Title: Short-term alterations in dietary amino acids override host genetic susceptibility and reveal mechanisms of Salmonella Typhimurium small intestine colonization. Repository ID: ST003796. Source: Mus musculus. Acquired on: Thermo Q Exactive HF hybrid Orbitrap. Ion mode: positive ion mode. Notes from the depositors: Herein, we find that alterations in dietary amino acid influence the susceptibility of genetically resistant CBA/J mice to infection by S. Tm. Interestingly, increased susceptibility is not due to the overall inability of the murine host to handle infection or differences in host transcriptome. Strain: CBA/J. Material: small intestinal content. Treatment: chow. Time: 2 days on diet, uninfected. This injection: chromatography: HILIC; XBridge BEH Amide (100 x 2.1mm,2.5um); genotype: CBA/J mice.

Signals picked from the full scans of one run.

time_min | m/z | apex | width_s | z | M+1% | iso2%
5.33 | 131.1180 | 1.6e6 | 5 | 1 | 8 | -
5.33 | 212.1030 | 5.0e5 | 5 | 1 | 17 | -
5.33 | 514.3030 | 3.9e5 | 5 | 1 | 18 | -
5.33 | 403.2551 | 1.1e6 | 5 | 1 | 20 | -
5.33 | 284.0989 | 6.3e5 | 5 | - | - | -
5.34 | 158.1177 | 1.2e6 | 3 | - | - | -
5.34 | 176.1282 | 6.7e5 | 5 | 1 | 9 | -
5.34 | 227.1391 | 7.8e5 | 6 | 1 | 12 | -
5.34 | 114.0913 | 5.6e5 | 6 | - | - | -
5.35 | 556.2767 | 1.1e6 | 4 | 1 | 29 | 7
5.35 | 295.1653 | 7.9e5 | 5 | 1 | 16 | -
5.36 | 959.5207 | 1.4e6 | 4 | 1 | 50 | 17
5.36 | 378.1870 | 1.1e6 | 3 | 1 | 17 | -
5.36 | 394.2184 | 3.8e5 | 4 | 1 | 20 | -
5.36 | 202.1187 | 6.5e5 | 9 | - | - | -
5.36 | 382.1707 | 5.1e5 | 4 | 1 | 18 | -
5.36 | 134.0448 | 4.2e5 | 4 | - | - | -
5.36 | 263.1238 | 3.9e5 | 4 | - | - | -
5.36 | 269.0744 | 1.3e6 | 4 | 1 | 11 | -
5.36 | 247.0925 | 1.1e6 | 4 | 1 | 11 | -
5.36 | 285.1058 | 4.3e5 | 4 | 1 | 12 | -
5.36 | 416.2502 | 3.7e5 | 4 | - | - | -
5.37 | 404.1527 | 8.1e5 | 4 | 1 | 16 | -
5.37 | 577.3345 | 3.4e6 | 3 | 1 | 28 | 5
5.37 | 288.1918 | 2.2e6 | 3 | 1 | 13 | -
5.37 | 218.0925 | 7.3e5 | 4 | - | - | -
5.37 | 213.0772 | 4.9e5 | 5 | 1 | 12 | -
5.38 | 228.1708 | 1.1e6 | 5 | 1 | 15 | -
5.38 | 599.3164 | 8.0e5 | 3 | 1 | 28 | 5
5.39 | 310.1736 | 5.9e5 | 3 | 1 | 15 | -
5.39 | 285.0484 | 8.0e5 | 2 | 1 | 9 | 7
5.39 | 234.0874 | 7.1e5 | 3 | 1 | 12 | -
5.39 | 84.9117 | 6.8e5 | 5 | - | - | -
5.39 | 615.2903 | 1.5e6 | 2 | 1 | 30 | 5
5.39 | 326.1476 | 1.4e6 | 2 | 1 | 13 | 5
5.39 | 420.1266 | 4.4e5 | 2 | 1 | 16 | -
5.40 | 254.1612 | 1.2e6 | 6 | 1 | 13 | -
5.40 | 199.1191 | 8.3e5 | 4 | 1 | 9 | -
5.42 | 122.9245 | 6.2e5 | 1 | - | - | -
5.43 | 74.0964 | 3.1e6 | 3 | - | - | -
5.43 | 122.9245 | 1.3e6 | 1 | - | - | -
5.44 | 311.1602 | 1.1e6 | 7 | 1 | 15 | -
5.44 | 174.1351 | 5.8e5 | 5 | 1 | 7 | -
5.47 | 307.1653 | 8.9e5 | 5 | 1 | 18 | -
5.47 | 281.1497 | 1.1e6 | 5 | 1 | 16 | -
5.47 | 242.1612 | 3.9e5 | 5 | 1 | 13 | -
5.48 | 206.8860 | 1.9e6 | 2 | - | - | -
5.48 | 124.9227 | 9.5e5 | 2 | - | - | -
5.49 | 118.0862 | 2.7e6 | 1 | - | - | -
5.49 | 374.8086 | 5.2e5 | 5 | 1 | 5 | 37
5.50 | 542.7315 | 9.2e5 | 6 | 1 | 7 | 50
5.50 | 626.6927 | 5.1e5 | 6 | 1 | 8 | 54
5.50 | 206.8860 | 2.2e6 | 2 | 1 | 2 | 21
5.50 | 458.7699 | 9.6e5 | 6 | 1 | 6 | 42
5.51 | 226.1551 | 1.3e6 | 2 | - | - | -
5.51 | 197.1398 | 5.3e5 | 2 | - | - | -
5.51 | 710.6539 | 4.0e5 | 6 | 1 | 14 | -
5.52 | 668.4340 | 7.2e5 | 6 | 1 | 37 | 8
5.52 | 158.0404 | 9.5e5 | 1 | - | - | -
5.53 | 182.0579 | 6.0e5 | 4 | 1 | 7 | 8
5.54 | 197.1398 | 6.7e5 | 3 | 1 | 11 | -
5.55 | 215.0928 | 6.4e5 | 4 | - | - | -
5.55 | 201.0869 | 4.9e5 | 2 | - | - | -
5.56 | 132.1019 | 1.1e6 | 6 | - | - | -
5.56 | 158.0403 | 1.5e6 | 2 | - | - | -
5.57 | 201.0870 | 5.9e5 | 1 | 1 | 11 | -
5.57 | 106.0499 | 4.6e5 | 2 | - | - | -
5.57 | 133.0318 | 2.4e6 | 5 | 1 | 6 | -
5.57 | 684.3561 | 2.3e6 | 6 | 1 | 31 | 8
5.57 | 225.9701 | 9.3e5 | 4 | 1 | 7 | 13
5.57 | 219.0976 | 9.1e5 | 5 | - | - | -
5.57 | 273.1210 | 8.0e5 | 3 | 1 | 11 | -
5.57 | 152.0542 | 4.1e5 | 5 | - | - | -
5.57 | 433.2656 | 6.0e5 | 4 | - | - | -
5.57 | 104.0529 | 4.8e5 | 3 | - | - | -
5.58 | 119.0833 | 4.9e5 | 5 | 1 | 8 | -
5.58 | 182.0925 | 4.5e5 | 5 | 1 | 15 | -
5.59 | 760.2679 | 3.8e5 | 3 | 1 | 34 | 21
5.59 | 201.0870 | 5.8e5 | 2 | - | - | -
5.60 | 215.1391 | 7.0e5 | 2 | - | - | -
5.60 | 140.0683 | 4.0e5 | 5 | - | - | -
5.61 | 74.0964 | 3.2e6 | 7 | - | - | -
5.62 | 203.1392 | 9.3e5 | 4 | 1 | 15 | -
5.62 | 257.0534 | 1.3e6 | 7 | 1 | 10 | 8
5.63 | 722.3120 | 1.5e6 | 5 | 1 | 32 | 7
5.63 | 162.1126 | 1.2e6 | 4 | - | - | -
5.63 | 324.1320 | 5.7e5 | 2 | 1 | 15 | -
5.63 | 312.1319 | 6.3e5 | 3 | 1 | 12 | -
5.63 | 298.1164 | 5.2e5 | 2 | 1 | 13 | 11
5.63 | 271.1054 | 4.5e5 | 3 | 1 | 16 | -
5.63 | 658.2960 | 3.6e5 | 4 | 1 | 33 | -
5.64 | 706.3382 | 4.5e5 | 4 | - | - | -
5.64 | 106.0863 | 6.5e5 | 4 | - | - | -
5.64 | 524.2483 | 4.1e5 | 3 | 1 | 26 | -
5.64 | 212.1031 | 4.5e5 | 4 | 1 | 11 | -
5.65 | 204.1232 | 1.8e6 | 4 | 1 | 9 | -
5.65 | 233.1497 | 1.2e6 | 8 | 1 | 11 | -
5.65 | 342.1426 | 6.7e5 | 3 | - | - | -
5.65 | 262.1187 | 4.9e5 | 4 | - | - | -
5.65 | 486.2922 | 5.3e5 | 5 | 1 | 26 | -
5.66 | 189.1235 | 1.4e6 | 1 | - | - | -
5.66 | 332.2179 | 3.8e5 | 4 | 1 | 17 | -
5.67 | 304.1866 | 1.1e6 | 4 | 1 | 15 | -
5.68 | 189.1235 | 3.0e6 | 1 | - | - | -
5.68 | 223.1078 | 8.9e5 | 4 | 1 | 11 | -
5.68 | 283.1400 | 7.7e5 | 5 | - | - | -
5.68 | 397.1848 | 5.7e5 | 3 | 1 | 20 | -
5.68 | 215.1392 | 3.5e6 | 4 | - | - | -
5.68 | 264.1343 | 1.9e6 | 3 | 1 | 12 | -
5.68 | 324.0955 | 3.7e5 | 3 | 1 | 17 | -
5.69 | 162.0761 | 1.7e6 | 7 | - | - | -
5.69 | 409.2444 | 4.5e5 | 4 | 1 | 28 | -
5.69 | 184.0638 | 4.1e5 | 4 | - | - | -
5.69 | 281.1496 | 5.8e5 | 4 | - | - | -
5.69 | 306.1446 | 3.6e5 | 5 | - | - | -
5.70 | 104.0707 | 2.6e6 | 1 | - | - | -
5.70 | 297.1444 | 1.0e6 | 5 | - | - | -
5.70 | 208.0637 | 8.9e5 | 1 | - | - | -
5.70 | 345.2131 | 6.3e5 | 4 | 1 | 19 | -
5.70 | 360.2127 | 5.6e5 | 5 | 1 | 16 | -
5.70 | 535.0894 | 5.6e5 | 3 | 1 | 22 | -
5.70 | 286.1397 | 2.4e6 | 4 | 1 | 16 | -
5.70 | 291.1632 | 1.1e6 | 6 | 2 | 37 | -
5.70 | 558.1864 | 8.0e5 | 3 | 1 | 29 | -
5.70 | 401.2393 | 7.3e5 | 5 | 1 | 18 | -
5.70 | 346.1972 | 6.3e5 | 7 | - | - | -
5.70 | 505.1927 | 4.1e5 | 5 | - | - | -
5.70 | 378.1330 | 4.0e5 | 4 | - | - | -
5.70 | 274.1760 | 4.0e5 | 13 | - | - | -
5.71 | 544.3116 | 1.7e6 | 4 | 1 | 28 | 5
5.71 | 615.2767 | 1.5e6 | 6 | 1 | 36 | -
5.71 | 668.4339 | 1.4e6 | 7 | 1 | 36 | 10
5.71 | 168.0657 | 1.2e6 | 4 | - | - | -
5.71 | 378.1692 | 4.7e5 | 4 | - | - | -
5.71 | 160.0968 | 4.4e5 | 7 | - | - | -
5.71 | 344.1451 | 1.0e6 | 4 | - | - | -
5.71 | 329.1455 | 5.7e5 | 4 | 1 | 19 | -
5.71 | 401.1853 | 3.8e5 | 4 | - | - | -
5.71 | 104.0707 | 3.1e6 | 2 | 1 | 6 | -
5.71 | 208.0639 | 1.5e6 | 3 | 1 | 7 | -
5.71 | 285.1556 | 1.4e6 | 5 | 1 | 15 | -
5.71 | 276.1190 | 7.2e5 | 4 | - | - | -
5.71 | 514.1603 | 6.6e5 | 4 | 1 | 22 | -
5.71 | 260.1605 | 6.5e5 | 6 | - | - | -
5.71 | 87.0445 | 5.9e5 | 4 | - | - | -
5.71 | 337.1715 | 4.7e5 | 4 | - | - | -
5.72 | 186.0874 | 2.4e6 | 4 | 1 | 9 | -
5.72 | 261.1445 | 2.4e6 | 4 | 1 | 12 | -
5.72 | 176.1282 | 1.8e6 | 4 | 1 | 7 | -
5.72 | 316.1866 | 7.0e5 | 6 | - | - | -
5.72 | 258.1085 | 6.8e5 | 4 | 1 | 21 | -
5.72 | 86.0605 | 6.2e5 | 5 | - | - | -
5.72 | 272.1603 | 5.6e5 | 4 | - | - | -
5.72 | 400.1818 | 5.1e5 | 3 | - | - | -
5.72 | 130.0499 | 4.2e5 | 7 | - | - | -
5.72 | 389.2029 | 3.6e5 | 5 | - | - | -
5.72 | 268.0928 | 1.3e6 | 4 | 1 | 14 | -
5.72 | 533.3254 | 8.3e5 | 6 | 1 | 24 | -
5.72 | 498.2883 | 6.5e5 | 4 | 1 | 28 | -
5.72 | 148.0968 | 5.2e5 | 6 | - | - | -
5.72 | 310.1608 | 5.0e5 | 3 | - | - | -
5.72 | 170.6006 | 4.4e5 | 4 | - | - | -
5.72 | 171.7401 | 3.8e5 | 4 | 3 | 55 | -
5.73 | 224.0778 | 2.3e6 | 4 | 1 | 9 | -
5.73 | 264.1077 | 1.4e6 | 4 | - | - | -
5.73 | 243.1340 | 1.1e6 | 4 | 1 | 18 | -
5.73 | 171.7376 | 1.0e6 | 4 | 3 | 20 | -
5.73 | 170.6030 | 1.0e6 | 4 | - | - | -
5.73 | 227.1026 | 1.0e6 | 5 | - | - | -
5.73 | 284.1240 | 7.0e5 | 5 | - | - | -
5.73 | 244.0928 | 6.8e5 | 4 | - | - | -
5.73 | 249.1081 | 5.9e5 | 4 | - | - | -
5.73 | 179.0736 | 5.8e5 | 4 | - | - | -
5.73 | 221.0955 | 4.9e5 | 5 | - | - | -
5.73 | 362.1555 | 3.6e5 | 4 | - | - | -
5.73 | 231.0976 | 1.0e6 | 4 | 1 | 17 | -
5.73 | 213.0870 | 8.2e5 | 4 | - | - | -
5.73 | 286.1760 | 6.2e5 | 11 | - | - | -
5.73 | 144.0656 | 5.0e5 | 4 | - | - | -
5.73 | 277.1030 | 3.8e5 | 4 | - | - | -
5.73 | 187.0714 | 3.6e5 | 3 | - | - | -
5.73 | 246.1084 | 3.6e5 | 3 | - | - | -
5.74 | 356.1549 | 1.6e6 | 4 | 1 | 13 | 10
5.74 | 111.1477 | 7.1e5 | 4 | - | - | -
5.74 | 401.1667 | 5.5e5 | 4 | - | - | -
5.74 | 474.1732 | 5.4e5 | 4 | - | - | -
5.74 | 155.0928 | 5.2e5 | 6 | - | - | -
5.74 | 330.1294 | 5.1e5 | 4 | - | - | -
5.74 | 186.1126 | 4.8e5 | 4 | - | - | -
5.74 | 348.1399 | 4.8e5 | 4 | - | - | -
5.74 | 295.1288 | 3.7e5 | 4 | - | - | -
5.74 | 259.0925 | 2.7e6 | 4 | 1 | 13 | -
5.74 | 384.1148 | 1.3e6 | 4 | 1 | 16 | -
5.74 | 245.1496 | 8.7e5 | 4 | - | - | -
5.74 | 337.1062 | 8.0e5 | 4 | 1 | 19 | -
5.74 | 166.1348 | 7.6e5 | 4 | - | - | -
5.74 | 355.1610 | 5.8e5 | 4 | 1 | 24 | -
5.74 | 102.1279 | 5.0e5 | 84 | - | - | -
5.74 | 440.1121 | 3.9e5 | 5 | - | - | -
5.75 | 190.1074 | 1.4e6 | 6 | - | - | -
